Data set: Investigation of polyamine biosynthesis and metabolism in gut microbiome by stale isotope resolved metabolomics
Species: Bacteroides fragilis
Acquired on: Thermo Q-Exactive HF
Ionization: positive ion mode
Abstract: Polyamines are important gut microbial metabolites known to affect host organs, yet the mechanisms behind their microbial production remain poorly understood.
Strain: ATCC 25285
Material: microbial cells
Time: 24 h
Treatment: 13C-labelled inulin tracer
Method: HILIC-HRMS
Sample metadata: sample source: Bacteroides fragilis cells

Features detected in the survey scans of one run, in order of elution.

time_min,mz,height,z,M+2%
8.91,261.118,2.6e5,-,-
8.91,285.144,2.5e5,-,-
8.92,118.086,2.6e6,-,-
8.92,311.146,1.5e6,1,-
8.92,256.913,3.3e5,-,-
8.92,506.271,2.9e5,-,-
8.92,154.061,2.3e5,-,-
8.93,126.022,6.6e5,-,-
8.93,412.716,3.5e5,-,-
8.94,209.092,2.7e6,1,-
8.94,260.114,2.6e6,-,-
8.94,157.074,1.9e6,1,-
8.94,258.094,1.3e6,-,-
8.94,219.134,1.1e6,-,-
8.94,203.139,7.7e5,-,-
8.94,311.123,3.8e5,-,-
8.94,178.059,3.2e5,-,-
8.94,258.084,3.1e5,-,-
8.95,95.061,4.4e5,-,-
8.95,201.120,3.5e5,-,-
8.95,304.873,3.4e5,-,-
8.95,218.150,2.4e5,-,-
8.95,93.045,2.4e5,-,-
8.96,81.045,3.7e5,-,-
8.96,155.513,2.7e5,-,-
8.96,156.643,2.6e5,-,-
9.01,156.089,3.3e5,-,-
9.01,360.150,2.3e5,-,-
9.02,334.677,5.7e5,2,-
9.02,542.773,2.8e5,-,-
9.05,90.051,8.6e5,-,-
9.06,93.065,3.0e5,-,-
9.06,132.070,2.4e5,-,-
9.07,182.092,1.5e6,1,-
9.07,204.087,2.7e5,-,-
9.08,514.243,4.7e5,-,-
9.08,574.246,2.5e5,-,-
9.08,395.200,2.3e5,-,-
9.10,90.114,3.5e5,-,-
9.11,89.996,6.2e5,-,-
9.11,90.115,3.0e5,-,-
9.11,155.942,2.6e5,-,-
9.12,91.052,7.1e5,-,-
9.12,90.061,4.8e5,-,-
9.12,429.395,3.0e5,-,-
9.13,394.698,6.5e5,-,-
9.13,138.103,4.7e5,-,-
9.13,402.234,3.1e5,-,-
9.13,89.960,2.7e5,-,-
9.13,425.373,2.4e5,-,-
9.14,134.081,5.1e5,-,-
9.14,245.106,4.6e5,-,-
9.14,514.745,3.3e5,-,-
9.15,90.052,1.1e6,-,-
9.16,528.645,2.8e5,-,-
9.17,357.188,4.2e5,-,-
9.18,130.159,2.8e6,-,-
9.18,118.086,2.6e6,-,-
9.18,428.393,1.8e6,-,-
9.18,86.061,1.2e6,-,-
9.18,427.709,1.1e6,2,-
9.18,348.070,6.7e5,-,-
9.18,133.074,6.5e5,-,-
9.18,295.113,4.9e5,-,-
9.18,333.177,3.5e5,-,-
9.19,347.156,1.0e6,1,-
9.19,268.102,5.3e5,-,-
9.19,93.065,3.5e5,-,-
9.19,526.262,2.9e5,-,-
9.19,328.186,2.4e5,-,-
9.20,501.226,2.7e5,2,-
9.20,156.071,2.5e5,-,-
9.22,132.081,6.7e5,-,-
9.22,132.084,3.2e5,-,-
9.23,86.061,2.4e6,-,-
9.23,89.808,2.9e5,-,-
9.23,90.303,2.9e5,-,-
9.24,664.115,9.2e5,1,-
9.24,83.061,5.7e5,-,-
9.24,417.245,2.9e5,1,-
9.27,89.997,4.2e5,-,-
9.27,132.072,3.4e5,-,-
9.27,90.115,2.9e5,-,-
9.28,348.140,6.6e5,-,-
9.28,123.055,6.1e5,-,-
9.28,718.823,5.6e5,1,-
9.28,260.096,2.6e5,-,-
9.28,334.066,2.5e5,-,-
9.31,333.063,8.2e5,2,-
9.34,136.062,4.0e5,-,-
9.35,259.092,2.0e6,-,-
9.35,189.123,1.3e6,-,-
9.35,180.032,7.5e5,-,-
9.35,719.324,4.3e5,-,-
9.35,479.551,3.7e5,3,-
9.35,329.182,2.6e5,-,-
9.36,212.004,1.1e6,-,-
9.36,276.119,9.0e5,1,-
9.36,104.073,8.6e5,-,-
9.36,190.071,6.7e5,-,-
9.36,543.914,4.4e5,3,-
9.36,408.234,3.0e5,-,-
9.36,414.264,2.6e5,2,-
9.36,84.045,2.5e5,-,-
9.36,258.156,2.4e5,-,-
9.36,374.165,2.4e5,-,-
9.37,118.086,2.8e6,-,-
9.37,130.050,1.5e6,-,-
9.37,104.066,6.8e5,-,-
9.37,387.198,2.3e5,-,-
9.38,416.225,1.2e6,1,7
9.38,208.616,1.2e6,-,-
9.38,104.131,3.7e5,-,-
9.39,107.081,2.9e5,-,-
9.39,133.061,7.4e5,-,-
9.40,146.092,1.4e6,-,-
9.40,69.034,1.4e6,-,-
9.40,103.998,2.8e5,-,-
9.42,544.582,2.6e5,-,-
9.43,104.067,1.2e6,-,-
9.43,225.123,2.6e5,-,-
9.44,132.102,9.2e5,-,-
9.44,306.166,7.7e5,-,-
9.44,570.299,3.3e5,-,-
9.45,104.067,1.4e6,-,-
9.45,304.872,3.2e5,-,-
9.45,286.656,2.8e5,-,-
9.49,539.599,4.7e5,-,-
9.49,306.668,3.2e5,-,-
9.49,304.868,3.1e5,-,-
9.50,190.118,2.5e6,-,-
9.50,133.061,1.1e6,-,-
9.50,105.068,1.1e6,-,-
9.50,175.108,1.1e6,-,-
9.50,103.998,8.5e5,-,-
9.50,107.081,7.9e5,-,-
9.50,434.717,4.7e5,2,-
9.50,373.171,4.3e5,-,-
9.50,173.092,2.7e5,-,-
9.51,315.158,1.1e6,-,-
9.51,245.077,1.0e6,-,-
9.51,202.610,3.2e5,-,-
9.51,86.064,2.9e5,-,-
9.51,404.213,2.4e5,-,-
9.53,88.048,2.1e6,-,-
9.53,104.011,1.5e6,-,-
9.53,104.145,7.4e5,-,-
9.55,148.060,1.4e6,-,-
9.55,304.161,5.6e5,-,-
9.55,539.265,4.7e5,-,-
9.55,86.999,2.6e5,-,-
9.56,104.067,2.0e6,-,-
9.56,259.148,8.5e5,-,-
9.56,104.188,3.2e5,-,-
9.58,107.081,9.5e5,-,-
9.58,421.206,2.5e5,-,-
9.59,118.123,5.5e5,-,-
9.59,201.087,3.0e5,-,-
9.59,429.245,2.5e5,-,-
9.60,87.064,2.2e6,-,-
9.60,205.082,7.2e5,-,-
9.60,301.139,6.1e5,-,-
9.60,87.091,4.1e5,-,-
9.60,86.106,3.5e5,-,-
9.60,86.057,3.2e5,-,-
9.61,160.108,9.7e5,-,-
9.62,314.036,4.4e5,-,-
9.63,647.305,3.5e5,3,-
9.63,428.201,3.3e5,-,-
9.63,220.081,2.6e5,-,-
9.65,107.081,1.4e6,-,-
9.65,104.064,1.1e6,-,-
9.65,104.078,7.8e5,-,-
9.66,104.067,2.7e6,-,-
9.66,413.762,4.6e5,-,-
9.68,103.998,1.0e6,-,-
9.68,104.132,9.7e5,-,-
9.68,82.066,2.3e5,-,-
9.69,504.248,3.7e5,2,-
9.70,105.068,1.9e6,-,-
9.72,107.081,1.5e6,-,-
9.72,406.206,4.7e5,-,-
9.73,441.405,2.3e6,1,6
9.73,246.116,4.0e5,-,-
9.73,248.113,3.0e5,-,-
9.73,279.647,2.4e5,-,-
9.74,446.186,2.1e6,1,-
9.74,86.065,3.5e5,-,-
9.75,207.134,1.1e6,-,-
9.76,239.999,3.5e5,-,-
9.77,105.068,2.0e6,-,-
9.77,107.081,1.6e6,-,-
9.77,103.764,8.9e5,-,-
9.77,104.379,8.0e5,-,-
9.77,80.050,5.5e5,-,-
9.77,276.156,3.3e5,-,-
9.78,245.113,2.5e6,-,-
9.78,342.139,8.6e5,-,-
9.78,128.071,4.5e5,-,-
9.78,217.066,2.9e5,-,-
9.78,238.092,2.6e5,-,-
9.79,319.126,2.8e5,-,-
9.80,104.074,2.6e6,-,-
9.80,108.084,1.6e6,-,-
9.80,68.050,1.1e6,-,-
9.80,304.872,4.9e5,-,-
9.81,103.952,7.2e5,-,-
9.82,107.081,1.4e6,-,-
9.82,285.119,3.2e5,-,-
9.83,104.188,5.0e5,-,-
9.83,101.060,4.2e5,-,-
9.83,137.091,3.3e5,-,-
9.84,76.040,2.3e6,-,-
9.84,271.128,9.5e5,-,-
9.84,104.132,6.8e5,-,-
9.84,104.080,4.2e5,-,-
9.84,358.208,3.2e5,-,-
9.85,103.998,1.0e6,-,-
9.85,104.078,8.3e5,-,-
9.85,284.658,3.5e5,-,-
9.86,104.145,9.2e5,-,-
9.86,288.155,8.6e5,1,-
9.87,297.147,2.3e5,-,-
9.88,249.108,6.7e5,-,-
9.88,270.010,4.0e5,-,-
9.88,336.140,3.0e5,-,-
9.88,198.052,3.0e5,-,-
9.88,87.048,2.7e5,-,-
9.89,104.131,1.9e6,-,-
9.89,107.081,1.0e6,-,-
9.89,134.045,8.7e5,-,-
9.89,310.113,5.9e5,-,-
9.89,137.091,5.2e5,-,-
9.89,480.224,4.0e5,-,-
9.89,532.272,3.7e5,-,-
9.89,165.139,3.4e5,-,-
9.92,104.010,2.0e6,1,-
9.92,245.169,7.6e5,-,-
9.92,103.998,7.2e5,-,-
9.92,87.048,3.9e5,-,-
9.92,415.193,2.3e5,-,-
9.92,122.587,1.2e6,-,-
9.92,107.053,5.6e5,-,-
9.92,436.183,3.5e5,-,-
9.92,86.998,3.4e5,-,-
9.92,332.561,3.0e5,-,-
9.92,304.875,2.9e5,-,-
9.92,473.714,2.9e5,-,-
9.92,416.233,2.4e5,-,-
9.93,104.132,1.3e6,-,-
9.93,104.011,1.2e6,1,-
9.93,317.165,3.1e5,-,-
9.94,271.103,2.8e5,-,-
9.95,60.045,1.2e6,-,-
9.95,303.177,4.4e5,-,-
9.96,316.161,2.0e6,-,-
9.96,415.229,1.2e6,-,-
9.96,88.040,8.3e5,-,-
9.96,561.762,3.8e5,2,-
9.96,383.695,3.8e5,-,-
9.97,175.108,1.1e6,-,-
9.97,448.166,9.1e5,1,-
9.97,105.077,3.2e5,-,-
9.99,208.118,3.4e5,-,-
9.99,608.274,2.4e5,-,-
10.00,204.117,3.7e5,-,-
10.00,413.373,3.2e5,-,-
10.00,204.087,2.5e5,-,-
10.02,137.091,1.1e6,-,-
10.03,607.773,4.1e5,-,-
10.04,418.155,1.1e6,1,-
10.06,175.119,6.7e5,-,-
10.06,331.199,6.6e5,-,-
10.07,192.032,1.3e6,-,-
10.07,392.724,4.1e5,2,-
10.07,325.161,2.7e5,-,-
10.07,182.045,2.6e5,-,-
10.07,146.027,2.4e5,-,-
10.08,104.145,4.0e5,-,-
10.08,107.081,3.8e5,-,-
10.08,176.265,2.9e5,-,-
10.09,231.097,1.2e6,1,-
10.09,275.171,4.4e5,-,-
10.09,345.177,2.3e5,-,-
10.10,165.602,2.5e6,-,-
10.10,176.110,9.5e5,-,-
10.10,472.251,6.2e5,-,-
10.10,376.171,4.2e5,-,-
10.11,185.077,3.6e5,-,-
10.11,198.085,3.5e5,-,-
10.11,175.940,3.3e5,-,-
10.12,113.071,2.4e6,-,-
10.12,104.076,6.0e5,-,-
10.12,336.158,2.8e5,-,-
10.13,173.021,8.5e5,-,-
10.14,347.192,3.5e5,-,-
10.15,175.969,5.4e5,-,-
10.15,430.198,4.0e5,-,-
10.15,158.092,3.3e5,-,-
10.15,85.077,2.5e5,-,-
10.16,416.195,1.0e6,2,-
10.16,373.182,4.1e5,-,-
10.17,131.082,1.5e6,-,-
10.17,276.119,8.1e5,-,-
10.17,160.073,2.4e5,-,-
10.18,351.198,2.5e6,1,-
10.18,177.100,2.0e6,-,-
10.18,70.066,6.7e5,-,-
10.18,182.123,5.8e5,-,-
10.18,115.087,5.4e5,-,-
10.19,371.179,3.8e5,-,-
10.20,358.134,3.3e5,-,-
10.21,114.055,6.2e5,-,-
10.21,274.151,3.6e5,-,-
10.21,325.043,2.5e5,-,-
10.22,160.080,2.0e6,-,-
10.22,176.094,1.2e6,-,-
10.22,176.095,1.1e6,-,-
10.22,116.071,9.5e5,-,-
10.22,133.097,5.1e5,-,-
10.22,175.428,3.1e5,-,-
10.22,176.781,2.9e5,-,-
10.22,151.599,2.6e5,-,-
10.22,212.067,2.5e5,-,-
10.23,275.135,2.1e6,1,-
10.23,259.140,1.4e6,-,-
10.23,70.066,6.8e5,-,-
10.23,128.082,6.7e5,-,-
10.23,176.091,4.6e5,-,-
10.23,130.098,2.8e5,-,-
10.24,118.061,2.2e6,-,-
10.24,359.156,1.4e6,-,-
10.24,401.688,3.1e5,-,-
10.24,522.265,2.7e5,3,-
10.24,234.156,2.7e5,-,-
10.24,331.845,2.3e5,3,-
10.24,176.088,2.8e5,-,-
10.25,218.150,2.7e6,1,-
10.25,325.113,1.5e6,-,-
10.25,104.068,3.2e5,-,-
10.25,247.129,2.5e5,-,-
10.25,163.060,2.4e5,-,-
10.26,191.066,8.7e5,-,-
10.26,101.024,3.6e5,-,-
10.26,214.118,3.2e5,-,-
10.26,497.264,3.0e5,-,-
10.28,106.087,6.5e5,-,-
10.29,132.066,2.4e5,-,-
10.32,120.066,5.5e5,-,-
10.32,577.757,3.8e5,2,-
10.32,418.144,3.5e5,-,-
10.32,306.658,3.5e5,-,-
10.32,287.645,3.4e5,-,-
10.32,137.091,2.6e5,-,-
10.32,304.871,2.6e5,-,-
10.32,195.149,2.3e5,-,-
10.34,291.166,3.0e5,-,-
10.35,333.177,7.9e5,1,-
10.35,176.096,6.2e5,-,-
10.35,388.181,4.0e5,1,-
10.35,302.063,2.6e5,-,-
10.35,260.053,2.4e5,-,-
10.36,248.160,1.8e6,1,-
10.36,106.087,1.1e6,-,-
10.36,336.047,6.4e5,1,-
10.36,326.116,3.6e5,-,-
10.36,105.070,2.8e5,-,-
10.37,277.139,2.6e5,-,-
10.38,76.040,5.6e5,-,-
10.39,305.182,1.4e6,1,-
10.39,242.125,8.0e5,-,-
10.39,159.095,5.0e5,-,-
10.40,179.608,3.4e5,2,-
10.41,86.061,2.6e6,-,-
10.41,244.129,1.6e6,1,-
10.41,106.087,1.4e6,-,-
10.41,276.166,9.4e5,1,-
10.41,577.246,2.9e5,-,-
10.41,148.097,2.8e5,-,-
10.42,343.173,1.1e6,-,-
10.42,317.182,1.0e6,1,-
10.42,365.105,4.5e5,1,-
10.42,122.097,3.8e5,-,-
10.44,408.208,3.1e5,-,-
10.44,134.081,2.4e5,-,-
10.45,235.092,1.7e6,1,-
10.45,284.025,1.0e6,1,-
10.45,234.043,4.3e5,-,-
10.46,358.208,3.0e5,-,-
10.46,292.114,2.6e5,-,-
10.48,260.172,3.3e5,-,-
10.48,472.213,2.9e5,-,-
10.48,259.148,2.8e5,-,-
10.49,185.116,2.8e5,-,-
10.50,232.129,5.5e5,-,-
10.51,258.145,2.2e6,-,-
10.51,232.165,2.4e5,-,-
10.52,59.061,1.9e6,-,-
10.52,235.038,1.2e6,-,-
10.52,492.248,4.4e5,-,-
